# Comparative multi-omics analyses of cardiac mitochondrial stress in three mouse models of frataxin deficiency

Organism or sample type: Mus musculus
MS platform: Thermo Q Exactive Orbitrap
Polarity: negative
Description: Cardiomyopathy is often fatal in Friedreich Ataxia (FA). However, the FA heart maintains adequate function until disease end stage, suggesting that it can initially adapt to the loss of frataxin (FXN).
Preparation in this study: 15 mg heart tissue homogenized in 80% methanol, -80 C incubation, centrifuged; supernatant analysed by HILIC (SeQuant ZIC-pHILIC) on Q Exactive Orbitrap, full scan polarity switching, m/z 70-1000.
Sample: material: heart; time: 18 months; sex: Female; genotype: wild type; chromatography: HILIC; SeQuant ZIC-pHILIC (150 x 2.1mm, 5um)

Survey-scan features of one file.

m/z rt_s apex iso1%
239.140 9 1.9e4 -
208.985 16 1.9e4 -
303.037 16 1.6e4 -
130.042 18 6.6e4 -
134.897 18 2.2e4 -
210.077 18 2.1e4 -
195.030 18 1.8e4 -
109.034 19 2.0e4 -
149.010 19 2.0e4 -
162.940 21 2.2e4 -
182.082 21 1.8e4 -
142.034 22 1.8e4 -
130.042 26 6.6e4 -
140.986 26 2.0e4 -
202.014 28 2.2e4 -
122.036 28 2.0e4 -
109.034 28 1.8e4 -
141.038 30 1.6e4 -
136.051 31 2.0e4 -
130.042 32 5.3e4 -
160.061 32 2.1e4 -
172.025 34 2.1e4 -
395.089 34 2.1e4 -
177.048 35 2.2e4 -
171.077 36 1.7e4 -
125.900 38 6.6e4 -
155.082 38 1.8e4 -
214.072 38 1.7e4 -
187.072 39 1.7e4 -
173.057 39 1.7e4 -
130.042 40 6.3e4 -
109.001 40 4.7e4 -
177.032 40 3.2e4 -
189.067 40 1.8e4 -
119.976 40 1.8e4 -
160.025 40 1.7e4 -
154.026 41 5.8e4 -
119.025 41 2.7e4 -
130.061 41 2.6e4 -
95.014 41 2.0e4 -
175.040 41 1.8e4 -
154.022 41 1.8e4 -
248.960 41 1.7e4 -
203.046 43 2.0e4 -
82.030 43 2.0e4 -
183.077 43 1.7e4 -
177.055 44 2.0e4 -
258.052 44 1.8e4 -
125.900 47 6.4e4 -
126.970 47 2.1e4 -
128.018 47 2.0e4 -
303.037 47 1.8e4 -
212.056 48 2.1e4 -
168.041 48 2.1e4 -
109.034 48 1.9e4 -
166.993 50 1.8e4 -
164.994 53 2.1e4 -
137.043 53 2.0e4 -
144.041 53 1.9e4 -
138.039 53 1.8e4 -
125.900 54 5.7e4 -
177.048 56 2.4e4 -
167.837 56 2.2e4 -
132.057 56 1.9e4 -
129.994 56 1.6e4 -
303.037 60 2.0e4 -
182.082 60 1.8e4 -
154.034 60 1.7e4 -
197.082 61 2.2e4 -
110.044 62 1.7e4 -
149.989 63 7.2e4 -
130.042 63 6.5e4 -
164.028 63 2.1e4 -
193.050 63 2.0e4 -
166.062 63 1.9e4 -
149.988 65 8.8e4 -
125.900 65 5.1e4 -
109.000 66 4.8e4 -
222.077 66 2.2e4 -
109.009 66 2.1e4 -
195.030 66 2.0e4 -
131.054 66 2.0e4 -
146.036 66 1.8e4 -
91.029 66 1.7e4 -
138.039 66 1.6e4 -
207.066 67 1.7e4 -
177.048 69 2.6e4 -
119.025 69 2.4e4 -
164.994 70 1.6e4 -
145.999 70 1.6e4 -
112.987 71 6.1e4 -
136.051 72 2.0e4 -
102.028 72 1.6e4 -
160.061 74 1.7e4 -
187.072 74 1.7e4 -
187.134 74 1.6e4 -
125.900 75 5.2e4 -
177.048 75 2.1e4 -
132.868 75 1.6e4 -
177.905 76 2.5e4 -
152.002 76 1.9e4 -
166.062 76 1.6e4 -
145.025 78 1.6e4 -
177.048 79 2.5e4 -
166.026 79 1.6e4 -
94.925 80 3.9e4 -
194.906 80 2.4e4 -
122.036 80 1.8e4 -
224.056 80 1.6e4 -
253.217 82 2.2e4 -
246.057 82 1.9e4 -
181.087 83 1.7e4 -
85.004 84 2.2e4 -
219.175 84 1.9e4 -
112.982 84 1.8e4 -
203.869 85 1.7e4 -
143.991 85 1.7e4 -
115.023 87 2.3e4 -
137.044 88 1.9e4 -
129.994 88 1.7e4 -
177.048 91 2.3e4 -
155.010 91 2.2e4 -
210.077 91 1.7e4 -
149.988 92 8.1e4 -
149.989 92 7.4e4 -
112.987 92 6.6e4 -
109.000 92 4.2e4 -
303.037 92 2.1e4 -
109.001 93 3.7e4 -
166.062 93 1.9e4 -
248.960 93 1.7e4 -
100.986 93 1.7e4 -
203.046 93 1.7e4 -
177.047 96 2.3e4 -
112.982 97 2.3e4 -
177.034 97 2.2e4 -
246.057 97 1.8e4 -
181.009 98 2.4e4 -
179.903 98 1.6e4 -
225.150 100 1.7e4 -
92.928 101 5.5e4 -
119.025 101 2.4e4 -
159.041 101 1.9e4 -
166.993 102 2.1e4 -
118.969 102 1.9e4 -
155.082 105 1.7e4 -
83.014 105 1.7e4 -
121.041 106 4.8e4 -
125.900 106 4.2e4 -
192.103 106 1.9e4 -
160.061 106 1.7e4 -
151.008 106 1.6e4 -
149.989 109 7.4e4 -
119.025 109 2.0e4 -
172.025 109 1.9e4 -
142.034 109 1.7e4 -
171.077 110 1.7e4 -
481.034 111 1.1e5 -
165.041 111 9.0e4 -
545.047 111 3.9e4 -
200.174 111 2.1e4 -
303.037 111 1.8e4 -
447.083 111 1.6e4 -
156.049 111 1.6e4 -
374.245 113 1.6e5 25
461.099 113 1.5e5 22
350.125 113 1.1e5 -
420.250 113 4.9e4 -
599.401 113 4.8e4 -
325.184 113 3.7e4 -
482.216 113 2.8e4 -
138.039 113 1.7e4 -
417.022 114 1.4e5 -
465.040 114 3.6e4 -
153.868 114 3.4e4 -
412.966 114 3.1e4 -
401.027 115 8.3e4 -
640.400 115 8.1e4 36
349.130 115 5.3e4 -
527.343 115 4.0e4 -
125.900 115 3.3e4 -
590.351 115 2.9e4 -
309.174 115 2.9e4 -
329.047 115 2.4e4 -
279.163 115 2.4e4 -
136.015 115 2.1e4 -
531.303 116 1.8e5 27
353.010 116 1.6e5 -
311.168 116 8.3e4 -
383.071 116 4.9e4 -
347.151 116 4.8e4 -
365.073 116 4.8e4 -
79.956 116 3.7e4 -
507.100 116 3.7e4 -
305.140 116 3.4e4 -
325.103 116 3.1e4 -
915.554 116 2.7e4 -
387.192 116 2.4e4 -
235.046 116 2.1e4 -
351.128 116 2.0e4 -
